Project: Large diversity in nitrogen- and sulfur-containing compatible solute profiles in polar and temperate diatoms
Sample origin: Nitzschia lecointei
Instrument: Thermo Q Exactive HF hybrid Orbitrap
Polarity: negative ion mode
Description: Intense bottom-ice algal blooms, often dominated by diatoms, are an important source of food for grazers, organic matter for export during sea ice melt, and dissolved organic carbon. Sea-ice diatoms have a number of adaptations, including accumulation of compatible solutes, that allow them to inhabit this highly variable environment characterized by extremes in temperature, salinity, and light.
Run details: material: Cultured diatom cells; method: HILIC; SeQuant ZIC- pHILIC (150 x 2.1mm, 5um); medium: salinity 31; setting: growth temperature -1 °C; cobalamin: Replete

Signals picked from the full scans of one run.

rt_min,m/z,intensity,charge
9.64,658.081,9.1e4,-
9.64,164.035,8.9e4,-
9.64,499.047,8.1e4,-
9.64,97.040,7.6e4,-
9.64,164.046,7.5e4,-
9.64,133.059,6.2e4,-
9.65,136.862,3.3e5,-
9.65,60.869,2.8e5,-
9.65,147.029,2.6e5,-
9.65,170.833,2.6e5,-
9.65,239.004,2.3e5,-
9.65,60.978,2.2e5,-
9.65,477.064,7.9e4,-
9.65,83.013,6.8e4,-
9.67,61.000,4.7e5,-
9.67,60.947,2.6e5,-
9.67,490.060,2.0e5,-
9.67,226.969,1.3e5,-
9.68,169.833,6.3e5,-
9.68,167.836,6.2e5,-
9.68,171.831,4.5e5,-
9.68,383.047,4.2e5,-
9.68,346.045,1.7e5,-
9.68,133.013,1.4e5,-
9.70,271.068,3.5e5,-
9.70,61.027,1.8e5,-
9.70,61.998,1.7e5,-
9.70,74.024,1.2e5,-
9.71,279.053,2.6e5,-
9.71,313.024,1.5e5,-
9.71,102.055,1.2e5,-
9.71,129.055,6.9e4,-
9.73,283.265,5.1e5,-
9.73,72.992,1.4e5,-
9.74,357.016,5.1e5,-
9.74,60.869,3.9e5,-
9.74,346.872,2.3e5,-
9.74,199.170,8.5e4,-
9.76,117.018,1.7e5,-
9.76,125.899,1.6e5,-
9.76,64.000,1.6e5,-
9.77,525.037,1.9e5,-
9.77,61.017,1.9e5,-
9.77,117.928,8.7e4,-
9.79,171.067,5.1e5,-
9.79,157.051,4.2e5,-
9.79,325.033,2.9e5,-
9.79,198.078,2.0e5,-
9.79,143.107,1.9e5,-
9.79,503.055,1.7e5,-
9.79,203.093,8.8e4,-
9.79,134.071,8.7e4,-
9.80,148.051,6.0e5,-
9.80,120.056,5.7e5,-
9.80,68.013,5.2e5,-
9.80,130.040,5.1e5,-
9.80,82.029,5.1e5,-
9.80,122.035,4.9e5,-
9.80,136.051,4.6e5,-
9.80,118.040,4.3e5,-
9.80,123.055,3.9e5,-
9.80,159.067,3.6e5,-
9.80,147.067,3.2e5,-
9.80,110.035,3.0e5,-
9.80,138.066,3.0e5,-
9.80,175.062,2.9e5,-
9.80,214.080,2.7e5,-
9.80,99.019,2.6e5,-
9.80,90.009,2.3e5,-
9.80,162.067,2.2e5,-
9.80,93.008,2.1e5,-
9.80,146.072,1.9e5,-
9.80,97.040,1.7e5,-
9.80,116.024,1.5e5,-
9.80,119.024,1.5e5,-
9.80,190.073,1.5e5,-
9.80,108.056,1.4e5,-
9.80,184.062,1.3e5,-
9.80,96.056,1.3e5,-
9.82,188.995,6.1e5,-
9.82,131.035,5.8e5,-
9.82,105.045,4.6e5,-
9.82,66.009,4.5e5,-
9.82,60.957,3.0e5,-
9.82,111.055,2.9e5,-
9.82,194.906,2.5e5,-
9.82,60.973,1.7e5,-
9.82,149.046,1.6e5,-
9.82,216.089,1.6e5,-
9.82,146.035,1.2e5,-
9.82,210.078,1.1e5,-
9.82,99.008,1.0e5,-
9.82,348.870,1.0e5,-
9.84,60.967,3.4e5,-
9.84,61.027,2.8e5,-
9.84,308.996,2.3e5,-
9.84,293.050,1.9e5,-
9.84,187.062,1.8e5,-
9.84,191.056,1.7e5,-
9.84,91.021,1.7e5,-
9.84,148.952,1.3e5,-
9.85,155.001,4.3e5,-
9.85,114.935,3.0e5,-
9.85,61.017,2.2e5,-
9.85,171.138,9.1e4,-
9.87,169.017,1.3e5,-
9.87,220.007,1.2e5,-
9.87,187.097,1.0e5,-
9.90,95.975,6.6e5,-
9.90,166.054,6.4e5,1
9.90,61.004,2.4e5,-
9.90,228.988,2.2e5,-
9.90,157.011,1.6e5,-
9.91,61.027,2.6e5,-
9.93,60.980,2.3e5,-
9.93,213.074,2.1e5,-
9.93,61.036,1.7e5,-
9.93,222.970,1.3e5,-
9.95,154.947,4.3e5,-
9.95,107.037,1.2e5,-
9.96,121.028,3.7e5,-
9.98,60.869,4.3e5,-
9.98,61.027,3.0e5,-
9.98,112.998,1.7e5,-
9.98,77.968,1.4e5,-
10.01,60.967,2.6e5,-
10.01,227.480,2.1e5,-
10.01,216.089,1.5e5,-
10.01,161.083,1.2e5,-
10.02,61.010,1.5e5,-
10.04,255.233,6.3e5,-
10.04,267.025,3.7e5,-
10.04,207.051,1.7e5,-
10.04,87.044,1.6e5,-
10.04,96.984,1.2e5,-
10.04,100.039,1.1e5,-
10.05,339.047,2.4e5,-
10.05,173.082,2.1e5,-
10.05,64.000,1.5e5,-
10.05,206.163,1.2e5,-
10.07,131.035,5.8e5,-
10.07,134.035,5.6e5,-
10.07,157.051,5.5e5,-
10.07,130.040,5.2e5,-
10.07,128.034,5.2e5,-
10.07,122.035,5.1e5,-
10.07,123.901,5.0e5,-
10.07,171.067,4.8e5,-
10.07,148.051,4.8e5,-
10.07,348.869,4.5e5,-
10.07,133.051,4.2e5,-
10.07,107.024,4.1e5,-
10.07,163.062,4.1e5,-
10.07,159.067,3.8e5,-
10.07,95.024,3.7e5,-
10.07,111.019,3.7e5,-
10.07,172.062,3.6e5,-
10.07,150.066,3.4e5,-
10.07,114.019,3.1e5,-
10.07,186.078,3.1e5,-
10.07,93.008,2.7e5,-
10.07,124.051,2.7e5,-
10.07,96.008,2.5e5,-
10.07,249.971,2.3e5,-
10.07,108.019,2.2e5,-
10.07,177.078,2.2e5,-
10.07,121.040,2.1e5,-
10.07,144.056,2.1e5,-
10.07,88.003,2.0e5,-
10.07,88.987,1.9e5,-
10.07,189.078,1.9e5,-
10.07,187.062,1.5e5,-
10.07,161.045,1.5e5,-
10.07,191.056,1.3e5,-
10.08,96.056,1.2e5,-
10.08,185.083,7.9e4,-
10.08,283.637,7.8e4,-
10.10,491.094,4.3e5,-
10.11,152.995,5.5e5,-
10.11,171.006,3.1e5,-
10.11,61.005,2.1e5,-
10.11,242.901,1.3e5,-
10.12,78.958,2.2e5,-
10.12,61.998,1.9e5,-
10.14,60.869,4.6e5,-
10.14,61.027,2.9e5,-
10.14,73.028,1.9e5,-
10.14,284.268,1.2e5,-
10.15,60.978,2.1e5,-
10.17,61.037,1.6e5,-
10.17,87.019,1.1e5,-
10.18,82.040,4.4e5,-
10.18,81.045,3.2e5,-
10.18,144.981,1.5e5,-
10.18,199.170,1.5e5,-
10.18,149.046,1.4e5,-
10.18,144.056,1.2e5,-
10.18,129.091,9.8e4,-
10.20,101.060,1.7e5,-
10.21,463.114,3.2e5,-
